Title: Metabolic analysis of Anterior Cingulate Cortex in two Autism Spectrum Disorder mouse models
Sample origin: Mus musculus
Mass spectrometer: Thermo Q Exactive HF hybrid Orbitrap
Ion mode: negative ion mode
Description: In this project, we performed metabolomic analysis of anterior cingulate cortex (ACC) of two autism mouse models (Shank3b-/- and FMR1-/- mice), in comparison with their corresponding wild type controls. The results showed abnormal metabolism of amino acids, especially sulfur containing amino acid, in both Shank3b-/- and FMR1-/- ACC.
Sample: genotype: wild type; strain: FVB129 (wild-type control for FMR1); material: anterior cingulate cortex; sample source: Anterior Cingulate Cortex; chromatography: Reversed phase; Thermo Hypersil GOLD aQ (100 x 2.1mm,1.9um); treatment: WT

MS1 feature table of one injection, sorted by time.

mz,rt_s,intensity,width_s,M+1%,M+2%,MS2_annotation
162.894,17,6.7e5,1,-,-,
141.017,17,6.8e5,1,-,-,
141.017,21,2.4e6,2,-,-,
162.894,21,1.8e6,2,-,-,
160.893,21,1.2e6,3,-,-,
159.894,21,1.1e6,3,-,-,
156.895,21,1.1e6,3,-,-,
116.929,21,9.7e5,2,-,-,
164.896,21,6.6e5,3,-,-,
161.895,21,6.5e5,3,-,-,
116.929,26,2.1e6,1,-,-,
115.921,26,1.8e6,1,-,-,
141.017,26,1.3e6,1,-,-,
162.894,26,7.7e5,1,-,-,
162.894,31,4.6e6,1,-,-,
160.936,31,3.5e6,1,-,-,
160.893,31,3.0e6,1,-,-,
159.894,31,2.9e6,1,-,-,
142.925,31,2.0e6,1,-,-,
164.896,31,1.7e6,1,-,-,
161.894,31,1.6e6,1,-,-,
158.894,31,1.5e6,1,-,-,
218.032,31,1.2e6,1,-,-,
159.940,31,1.0e6,1,-,-,
118.925,31,9.3e5,1,-,-,
219.028,31,9.2e5,1,-,-,
235.974,31,2.8e8,1,4,1,
234.976,31,1.4e8,1,-,-,
236.972,31,5.0e7,1,-,-,
191.984,31,7.7e6,1,-,-,
238.969,31,7.1e6,1,-,-,
177.969,31,6.9e6,1,-,-,
221.958,31,5.2e6,1,-,-,
193.963,31,3.0e6,1,-,-,
208.951,32,2.9e6,3,-,-,
174.955,32,2.4e6,1,-,-,
220.961,32,2.2e6,1,-,-,
100.934,32,1.8e6,1,-,-,
316.980,32,1.6e6,1,-,-,
101.061,32,2.5e6,21,5,-,
115.921,33,1.8e7,2,-,-,
141.017,33,3.5e6,5,-,-,
160.936,33,3.3e6,3,-,-,
158.940,33,2.9e6,3,-,-,
130.945,33,2.0e6,2,-,-,
116.921,33,1.9e6,2,6,-,
546.886,33,1.8e6,3,-,-,
100.934,33,1.6e6,2,-,-,
545.888,33,1.5e6,2,-,-,
663.826,33,1.4e6,2,-,-,
547.884,33,1.4e6,3,-,-,
211.920,33,1.2e6,5,-,-,
662.828,33,1.1e6,2,-,-,
159.940,33,1.1e6,3,-,-,
664.824,33,1.1e6,2,-,-,
142.925,33,1.0e6,3,-,-,
132.924,33,1.0e6,2,-,-,
117.929,33,1.0e6,24,-,-,
233.868,33,1.0e6,3,-,-,
548.882,33,8.2e5,3,-,-,
665.823,33,7.7e5,2,-,-,
388.880,33,6.4e5,3,-,-,
587.899,33,6.3e5,2,-,-,
113.927,33,6.2e5,2,-,-,
271.941,33,2.3e6,8,-,-,
447.904,33,1.4e6,3,-,-,
448.901,33,1.4e6,3,-,-,
449.899,33,6.8e5,3,30,14,
146.025,40,8.5e5,22,-,-,
121.030,41,7.3e5,14,-,-,C7H5O2-
121.030,51,7.2e5,11,-,-,
284.268,51,1.5e6,763,-,-,
283.265,65,8.2e6,763,-,-,
338.990,65,2.4e6,4,7,3,C6H13O12P2-
303.084,65,8.1e5,4,12,-,spaglumic acid; C11H16N2O8 [M-H]-
285.074,65,7.0e5,4,12,-,
160.936,66,2.6e6,4,-,-,
194.906,67,1.9e6,3,-,-,
238.913,67,1.1e6,5,-,-,
216.854,67,2.1e6,4,-,-,
275.089,67,1.2e6,4,12,-,
213.900,67,1.1e6,4,-,-,
158.940,68,3.0e6,5,-,-,
290.980,68,2.2e6,3,-,-,
289.983,68,1.1e6,3,-,-,
273.967,69,2.1e7,3,11,2,
259.023,69,2.2e6,4,6,-,
271.972,69,8.8e5,3,-,-,
174.041,70,6.1e7,4,6,1,
132.031,70,1.1e7,3,4,-,
133.015,70,4.6e6,6,4,-,
130.051,70,2.6e6,4,5,3,C5H8NO3-
213.909,70,1.4e6,4,-,-,
248.970,70,1.2e6,4,-,-,
115.004,70,1.1e6,5,-,-,
262.985,70,1.0e6,4,-,-,
114.020,70,8.5e5,5,-,-,
229.013,70,7.9e5,4,-,-,
212.911,70,7.1e5,4,-,-,
196.895,70,6.7e5,3,-,-,
146.046,71,1.7e7,4,5,1,C5H8NO4-
140.012,71,1.9e6,5,-,-,
128.036,71,1.4e6,5,-,-,C5H6NO3-
266.005,71,8.6e5,4,-,-,
301.066,71,6.7e5,3,-,-,
168.028,71,1.7e6,5,6,-,
178.973,71,1.0e6,6,-,-,
168.044,71,9.5e5,4,-,-,
425.082,71,8.7e5,5,14,-,
242.081,71,8.3e5,6,8,-,C7H17NO6P-
134.895,72,5.1e7,3,-,-,
136.892,72,1.8e7,3,-,-,
135.895,72,5.5e6,3,-,-,
179.057,72,5.1e6,5,6,-,
239.078,72,3.2e6,5,8,-,
132.901,72,2.6e6,3,-,-,
215.034,72,2.1e6,4,-,-,
137.892,72,1.8e6,3,-,-,
211.930,72,9.3e5,4,-,-,
243.967,72,7.7e5,4,-,-,
293.044,72,7.5e5,3,-,-,
217.031,72,7.0e5,4,-,-,
124.008,73,2.6e7,4,2,4,
271.005,73,1.6e6,4,-,-,
102.056,73,1.6e6,6,5,-,
181.967,73,1.3e6,3,-,-,
145.062,74,7.9e6,5,5,1,
146.966,74,4.3e6,2,-,-,
208.985,74,1.3e6,3,-,-,
206.011,74,1.2e6,6,-,-,
292.059,74,6.7e5,4,-,-,
227.066,75,1.2e6,5,6,-,
184.060,75,7.5e5,6,-,-,
174.002,75,9.0e6,3,-,-,
187.042,75,8.0e6,3,5,-,
186.046,75,1.7e6,3,-,-,
269.088,75,1.1e6,3,10,-,
236.021,75,1.1e6,3,5,-,
201.039,75,1.8e7,3,5,1,
205.964,75,9.1e5,4,-,-,
217.013,76,1.0e6,3,-,-,
158.008,76,8.7e5,4,-,-,
171.028,77,4.4e6,6,5,-,
305.024,78,1.2e6,10,9,-,
157.012,78,8.8e5,6,-,-,
141.017,78,2.8e7,17,4,1,
212.066,78,5.6e6,4,5,-,
242.076,78,2.6e6,3,-,-,
223.021,78,1.7e6,12,7,-,
398.983,78,7.2e5,15,-,-,
294.069,78,7.0e5,4,-,-,
130.063,79,2.5e6,4,-,-,
283.114,79,2.1e6,4,-,-,
189.058,79,8.9e5,4,-,-,
247.001,79,8.8e5,4,-,-,
198.050,79,8.6e5,4,-,-,C5H9N3NaO4-
228.040,79,8.3e5,4,-,-,
128.036,80,3.7e6,3,4,-,
114.056,80,1.2e6,4,6,-,
210.039,80,7.0e5,3,-,-,
156.991,81,3.4e6,15,5,7,
127.002,81,2.2e6,14,3,-,
399.981,82,1.1e6,14,-,-,
415.955,82,6.4e5,14,-,-,
317.977,83,2.7e6,18,-,-,
316.980,83,1.5e6,19,-,-,
130.945,84,1.3e6,6,-,-,
100.934,84,6.8e5,7,-,-,
115.921,85,1.0e7,7,-,-,
116.921,85,1.1e6,7,7,-,
132.924,85,7.6e5,8,-,-,
160.936,88,2.9e6,4,-,-,
201.026,92,6.4e5,434,-,-,
160.936,92,3.6e6,4,-,-,
116.929,93,1.3e7,58,-,-,
117.929,93,1.4e6,84,-,-,
238.913,94,7.0e5,255,-,-,
160.936,106,3.4e6,6,-,-,
160.936,111,3.6e6,3,-,-,
180.067,117,7.2e5,12,-,-,
160.936,118,3.7e6,9,-,-,
135.032,120,3.1e6,13,5,1,C5H3N4O-
151.027,121,9.2e5,12,-,-,C5H3N4O2-
160.936,122,3.7e6,16,-,-,
370.923,126,1.7e6,304,-,-,
174.955,127,7.1e5,300,-,-,
221.959,130,1.2e6,323,-,-,
121.030,130,7.2e5,55,-,-,
234.976,130,1.7e7,501,-,-,
238.969,130,9.3e5,478,-,-,
369.926,133,1.8e6,305,-,-,
371.920,133,7.1e5,300,-,-,
236.971,135,6.4e6,499,-,-,
271.941,136,9.9e5,341,-,-,
191.984,136,8.3e5,465,-,-,
130.088,138,2.8e6,3,-,-,
130.088,139,2.9e6,3,7,-,
177.969,142,1.5e6,316,-,-,
160.936,144,3.1e6,9,-,-,
160.936,154,2.8e6,7,-,-,
